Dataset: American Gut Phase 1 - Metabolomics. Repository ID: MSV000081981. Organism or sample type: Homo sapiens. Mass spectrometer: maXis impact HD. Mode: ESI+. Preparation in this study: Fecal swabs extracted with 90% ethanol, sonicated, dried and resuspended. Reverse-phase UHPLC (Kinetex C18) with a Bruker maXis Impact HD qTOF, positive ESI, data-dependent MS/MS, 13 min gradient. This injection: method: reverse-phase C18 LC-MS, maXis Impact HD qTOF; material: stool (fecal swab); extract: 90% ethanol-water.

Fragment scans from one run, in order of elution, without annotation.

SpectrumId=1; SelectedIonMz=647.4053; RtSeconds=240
89.0576:10,133.0842:8,189.1108:3,197.1197:4,215.1267:100,
216.1294:14,221.1328:3,241.1446:3,259.1501:15,303.1765:17,
347.2037:4,435.2534:3,611.3618:10,629.3680:11,630.3712:5,
644.0087:3,647.4037:23
END

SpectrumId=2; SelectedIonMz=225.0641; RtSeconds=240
93.0677:5,165.0551:3,179.0596:44,180.0596:5,197.0727:4,
207.0536:100,208.0568:21,225.0641:94
END

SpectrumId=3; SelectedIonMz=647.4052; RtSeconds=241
89.0585:10,131.0667:4,133.0848:13,177.1140:3,179.0001:3,
215.1268:100,216.1199:7,217.1310:4,259.1511:20,260.1547:4,
289.1599:4,298.1623:3,303.1732:4,346.1515:5,347.2065:5,
515.3459:4,567.3433:3,611.3575:7,612.3671:4,629.3745:7,
629.4180:4,641.3583:4,643.9985:5,644.3830:4,645.6970:4,
647.4080:29
END

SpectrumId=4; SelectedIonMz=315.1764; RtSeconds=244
109.0997:7,117.0611:6,147.1126:9,151.0751:7,151.1142:10,
159.0725:6,172.0988:5,173.1091:9,174.0891:6,214.1135:11,
229.1310:11,232.0966:6,242.1178:8,243.2073:5,247.1284:6,
257.1172:16,263.1524:9,271.1407:5,281.1108:5,289.1544:5,
295.2942:5,297.9961:10,299.0645:11,313.1340:6,313.1958:9,
315.1758:100
END

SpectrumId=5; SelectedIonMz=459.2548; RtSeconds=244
107.0854:5,108.0441:6,155.1009:7,157.0979:8,160.0594:8,
172.0378:8,173.0440:6,173.1173:5,175.1501:5,186.0342:6,
197.0921:6,197.1367:5,199.1008:7,199.1308:14,201.1338:5,
219.1221:6,236.1715:6,239.0268:6,247.0426:5,267.1722:5,
283.1725:6,296.1154:7,336.2173:5,346.1901:5,371.1859:7,
376.1777:5,394.2395:6,401.1072:6,421.1549:6,434.1297:6,
434.2114:5,451.2306:7,455.7835:5,456.2492:10,457.2792:12,
459.2561:100
END

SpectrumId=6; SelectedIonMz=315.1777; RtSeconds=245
123.0787:6,171.1156:5,178.9278:4,186.0991:5,189.0902:6,
197.1060:5,200.1297:5,210.8940:5,223.2140:8,224.0765:7,
227.1067:6,229.1253:7,230.1465:10,247.0742:5,249.8736:5,
271.1482:9,289.1497:13,292.0985:6,297.1148:8,299.1128:6,
313.1602:6,313.3356:5,315.1765:100
END

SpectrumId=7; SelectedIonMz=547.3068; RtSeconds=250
123.0813:5,133.0848:9,149.0871:5,155.0997:4,156.0881:4,
166.0870:5,169.1049:4,173.0794:4,177.1121:8,178.1144:8,
192.1498:4,199.1305:18,200.1415:8,201.1364:4,206.1105:3,
215.1278:4,235.0051:4,257.1542:4,318.2007:5,331.2264:4,
332.1495:3,374.2133:5,449.1606:3,451.1667:4,480.2127:6,
485.0394:4,485.1760:5,487.1771:3,515.1218:3,536.8715:4,
539.3123:4,544.2472:4,545.1088:4,545.2860:6,545.3389:5,
547.3067:100
END

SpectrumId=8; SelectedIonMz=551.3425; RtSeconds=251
89.0586:6,95.0837:8,109.0909:8,129.0564:7,139.1070:8,
168.1420:7,181.1152:10,183.1399:10,187.1298:6,199.1319:100,
200.1371:13,209.1144:6,225.1732:7,229.0369:7,229.1409:7,
235.1465:7,238.1141:6,251.1003:6,289.1560:9,295.1522:7,
304.8920:7,340.1351:8,394.0874:6,395.7697:5,419.2505:8,
435.2010:6,467.7578:6,472.2533:6,489.2107:7,496.9764:7,
506.9998:6,515.3007:5,541.2491:7,547.3071:7,548.3081:27,
549.3301:25
END

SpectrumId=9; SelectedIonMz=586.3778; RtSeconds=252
87.0424:9,89.0587:13,124.0791:4,133.0831:12,155.0987:4,
164.1042:3,177.1084:10,188.1015:6,199.1304:100,200.1331:10,
376.2455:3,513.0207:3,551.3264:11,559.0007:4,584.2709:3,
586.3795:58
END

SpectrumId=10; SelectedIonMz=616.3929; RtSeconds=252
89.0578:49,133.0836:77,177.1151:31,204.9724:38,206.9704:22,
212.9154:25,227.9230:25,229.1405:97,243.9367:22,244.9243:27,
245.9356:88,247.9332:62,248.9101:23,250.9134:30,265.9443:23,
267.9354:25,268.9182:34,269.9316:52,270.9210:34,274.9307:34,
285.9528:31,287.9435:45,289.9423:73,309.9501:32,316.9398:31,
331.9513:57,351.9612:22,393.9738:39,413.9633:34,426.2347:25,
455.9781:26,475.9918:59,477.9859:35,540.0052:100,558.0135:43,
616.3951:100
END

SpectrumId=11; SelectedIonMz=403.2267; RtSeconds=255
79.0182:4,83.0503:5,115.0664:4,115.9628:3,128.0422:4,
135.1109:4,136.0089:5,139.1099:4,140.0076:3,158.0775:4,
171.0785:4,179.1125:5,193.0466:11,199.0596:9,230.9839:5,
244.0327:4,252.1947:5,279.1533:3,282.0079:3,341.0689:6,
360.0798:4,367.2290:3,377.9952:5,380.1529:4,385.0869:7,
385.2046:3,401.1331:3,401.1841:7,401.2149:7,401.2949:4,
403.2308:100
END

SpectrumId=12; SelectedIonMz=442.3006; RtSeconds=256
89.0578:6,123.0382:3,133.0848:10,143.1044:100,144.1049:3,
167.0298:4,177.1119:4,341.2582:5,390.2570:5,402.9801:3,
425.2783:21,426.2755:7,440.3105:3,442.2988:12
END

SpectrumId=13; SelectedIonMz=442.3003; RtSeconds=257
83.0868:4,135.0779:4,136.1003:3,143.1048:100,144.1075:9,
149.0278:7,408.4345:3,425.2752:35,426.2735:5,439.1828:3,
440.2479:4,442.3068:12
END

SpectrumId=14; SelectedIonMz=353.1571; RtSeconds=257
81.0621:10,97.0284:8,130.0763:6,135.1148:7,143.0869:17,
151.1046:12,161.0885:6,173.0901:9,175.1243:7,195.1167:6,
195.1959:7,217.1698:5,235.1398:12,246.9265:8,247.9255:5,
269.1425:5,291.1491:8,293.1331:43,293.2085:5,301.1584:7,
329.9377:5,331.0764:7,333.1220:8,334.1426:5,341.2711:9,
344.1088:8,353.1523:100
END

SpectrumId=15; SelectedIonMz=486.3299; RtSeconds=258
80.0526:3,83.0858:4,89.0578:6,99.0789:4,133.0839:14,
143.1048:100,144.1091:5,166.1629:4,169.1134:5,180.0252:3,
182.1043:3,200.0334:3,208.1428:4,211.1441:5,234.1296:7,
244.0959:4,265.0563:3,265.1597:6,290.9554:4,314.8994:5,
319.2086:5,328.2112:4,332.6653:4,338.1251:3,365.1446:3,
391.1247:3,397.1973:4,430.2932:4,469.2339:3,469.3010:15,
470.3041:13,483.2326:4
END

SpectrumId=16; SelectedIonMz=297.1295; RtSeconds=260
95.0842:15,97.0980:7,124.0127:7,125.0555:6,131.0831:8,
133.0842:12,133.1010:9,145.0062:7,159.0748:8,169.0955:7,
175.1203:9,176.1163:9,179.1002:5,195.1416:7,215.1321:7,
218.1904:10,225.1644:8,235.0486:6,235.1044:11,237.0690:5,
237.1079:9,245.2175:6,264.9257:7,283.0430:10,297.1264:100
END

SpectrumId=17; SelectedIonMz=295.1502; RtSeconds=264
91.0489:5,119.0837:8,173.0930:5,173.1438:4,175.0959:5,
218.1001:4,220.8710:4,235.1344:41,237.0715:7,275.1229:6,
284.0106:8,293.2055:5,295.1481:100
END

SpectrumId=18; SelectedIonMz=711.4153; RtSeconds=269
103.0738:3,125.0176:3,134.0780:4,144.1087:7,157.0866:3,
161.1317:3,173.1274:3,195.0239:4,195.1224:3,206.1506:3,
213.1439:4,223.1324:3,230.1935:4,247.1351:3,252.9393:4,
281.1009:3,287.1501:4,287.1967:3,295.1706:3,307.2677:5,
317.1773:3,321.2210:3,369.1855:3,395.2238:3,402.1412:3,
425.1776:3,466.1735:3,521.0167:3,595.3278:5,633.3412:3,
662.3322:4,669.8915:3,689.9085:3,702.6749:4,708.4528:8,
711.4185:100
END

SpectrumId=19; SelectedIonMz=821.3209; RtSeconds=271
133.0820:7,135.1081:8,142.9406:8,145.1001:7,188.1206:9,
199.1854:8,237.0617:6,239.1495:6,240.1167:9,268.1848:8,
277.0951:6,292.1324:7,311.0038:10,332.1017:6,353.1823:7,
385.0883:13,386.1004:6,401.1035:8,401.1783:6,429.1233:11,
430.1273:11,431.1139:7,499.1118:6,515.1709:6,539.2025:6,
586.0524:9,591.6671:10,632.4002:8,708.9051:10,734.9773:8,
772.6909:8,779.2667:6,780.3470:8,794.3395:10,818.4564:7,
821.3267:100
END

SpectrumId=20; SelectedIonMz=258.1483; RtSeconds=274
84.9553:6,97.1040:11,134.0889:6,146.0548:5,159.0652:13,
174.0573:8,184.0689:8,186.2172:6,198.0902:26,200.0983:4,
204.1265:8,212.1033:9,215.1624:14,218.2177:7,228.1459:6,
229.1221:7,238.1381:5,239.9783:5,258.1451:100
END

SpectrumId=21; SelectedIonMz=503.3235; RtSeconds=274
107.0792:8,117.0886:9,118.0904:8,133.0808:12,134.0986:9,
139.1075:7,146.1030:7,151.1084:6,159.1032:6,188.1026:7,
197.0788:7,205.1557:8,213.1555:8,251.1079:7,261.1328:6,
273.1306:7,305.1407:8,310.2301:14,322.0058:10,354.1567:6,
381.1906:8,385.2100:7,387.9570:9,388.2990:8,393.2060:7,
417.0201:7,419.2070:8,420.0574:9,455.4975:8,458.1437:7,
461.1783:8,477.8790:7,483.3448:7,501.2488:22,501.3250:10,
503.3188:100
END

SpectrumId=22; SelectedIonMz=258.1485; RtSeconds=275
146.0854:6,154.0603:4,159.0729:6,174.0526:8,175.0641:3,
177.1311:6,178.9950:4,183.0662:8,184.0718:18,185.0698:6,
188.0564:4,194.0876:4,195.0262:5,198.0532:3,198.0916:23,
200.0999:5,216.1681:5,217.9520:3,218.8673:9,225.9194:4,
226.1181:4,235.9263:5,240.1338:4,258.1483:100
END

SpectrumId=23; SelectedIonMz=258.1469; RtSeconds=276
132.0432:6,156.0801:5,156.1774:7,162.0438:8,172.0749:4,
176.0734:5,183.0690:11,184.0782:8,186.9884:9,189.0685:7,
198.0910:6,198.1842:20,202.0800:7,210.0844:5,213.1090:12,
215.1145:7,258.1461:100
END

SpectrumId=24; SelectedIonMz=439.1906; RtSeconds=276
81.0684:9,93.0717:11,99.0522:10,120.0767:10,131.0772:8,
133.0861:7,136.0210:8,143.1014:10,159.1066:6,177.1259:11,
181.0872:7,232.1269:11,259.0250:8,278.1703:8,289.2116:10,
353.2113:8,355.1761:10,379.1892:11,395.4535:7,403.2361:10,
419.2819:5,423.2609:7,437.2218:8,437.2787:5,439.1897:100
END

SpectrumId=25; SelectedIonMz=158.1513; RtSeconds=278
74.9297:6,158.1512:100
END

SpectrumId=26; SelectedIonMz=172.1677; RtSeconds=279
129.0717:5,130.8485:3,145.0970:8,149.9375:4,150.0147:3,
153.1244:6,172.1674:100
END

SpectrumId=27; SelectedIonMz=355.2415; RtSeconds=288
95.0160:4,143.9727:5,151.1092:6,153.9844:7,195.0842:4,
225.1159:5,252.0730:7,259.1356:4,268.0964:4,271.1750:6,
291.2030:5,293.2414:4,295.0855:6,295.1521:3,299.1163:3,
308.1182:5,332.2894:6,339.1814:5,345.6612:5,353.1659:3,
355.2465:100
END

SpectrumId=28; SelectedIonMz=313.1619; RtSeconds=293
109.0968:7,112.0689:9,114.0488:9,125.0592:9,141.1259:7,
151.0311:6,151.1065:7,186.1000:9,191.0965:6,193.1554:8,
195.1365:5,221.1496:9,235.1648:9,237.1166:12,247.0560:6,
256.1393:8,279.8094:8,296.2582:11,311.2296:25,313.1598:100
END

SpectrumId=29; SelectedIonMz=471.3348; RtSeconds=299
133.0852:4,171.1366:100,172.1401:10,453.3042:14,454.3091:4,
471.3329:4
END

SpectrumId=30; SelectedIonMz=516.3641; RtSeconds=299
89.0581:3,133.0843:4,171.1364:100,172.1397:12,497.3308:18,
498.3342:5,514.3585:25
END

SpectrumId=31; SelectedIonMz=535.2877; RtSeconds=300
87.0406:2,123.0388:2,135.1118:3,139.0792:3,139.1059:3,
143.0828:4,169.1208:2,173.1288:5,195.1195:2,217.1517:3,
231.1015:2,233.1873:4,240.1032:2,283.2415:2,290.1534:3,
321.0585:2,344.6549:3,359.1955:3,393.1332:2,398.2173:2,
414.9611:2,425.0358:3,426.2017:2,435.0006:3,437.0348:2,
437.7555:3,445.2639:2,451.1641:3,471.0368:2,475.2834:4,
487.0675:2,502.3227:2,526.2779:3,532.3591:2,533.2906:23,
535.2861:100
END

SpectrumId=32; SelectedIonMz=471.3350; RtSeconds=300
133.0844:3,171.1365:100,172.1397:8,453.3056:21,454.3086:7,
471.3347:4
END

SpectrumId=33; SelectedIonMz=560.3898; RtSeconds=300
89.0582:4,133.0845:6,171.1366:100,172.1401:10,541.3577:16,
542.3630:5,558.3845:39
END

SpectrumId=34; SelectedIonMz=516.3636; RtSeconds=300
89.0583:4,133.0840:4,171.1364:100,172.1404:11,497.3308:18,
498.3348:4,514.3584:21
END

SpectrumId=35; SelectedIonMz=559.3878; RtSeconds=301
89.0579:5,133.0839:4,171.1363:100,172.1397:10,541.3578:23,
542.3629:7,559.3873:15
END

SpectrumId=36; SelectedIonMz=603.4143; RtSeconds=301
89.0585:6,133.0849:6,171.1366:100,172.1395:11,585.3824:11,
586.3860:3,603.4146:13
END

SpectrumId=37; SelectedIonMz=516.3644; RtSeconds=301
89.0586:4,133.0842:4,171.1362:100,172.1399:10,497.3320:18,
514.3583:22
END

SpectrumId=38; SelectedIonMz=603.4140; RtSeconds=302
89.0584:5,133.0840:6,171.1364:100,172.1394:9,177.1106:3,
585.3853:18,586.3885:7,603.4140:22
END

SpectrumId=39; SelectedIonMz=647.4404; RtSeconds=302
89.0581:6,133.0842:8,171.1367:100,172.1405:10,629.4131:9,
630.4147:3,647.4420:14
END

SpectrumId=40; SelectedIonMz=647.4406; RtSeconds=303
89.0582:7,133.0842:7,171.1365:100,172.1399:11,177.1108:3,
629.4103:18,630.4151:7,647.4402:30
END
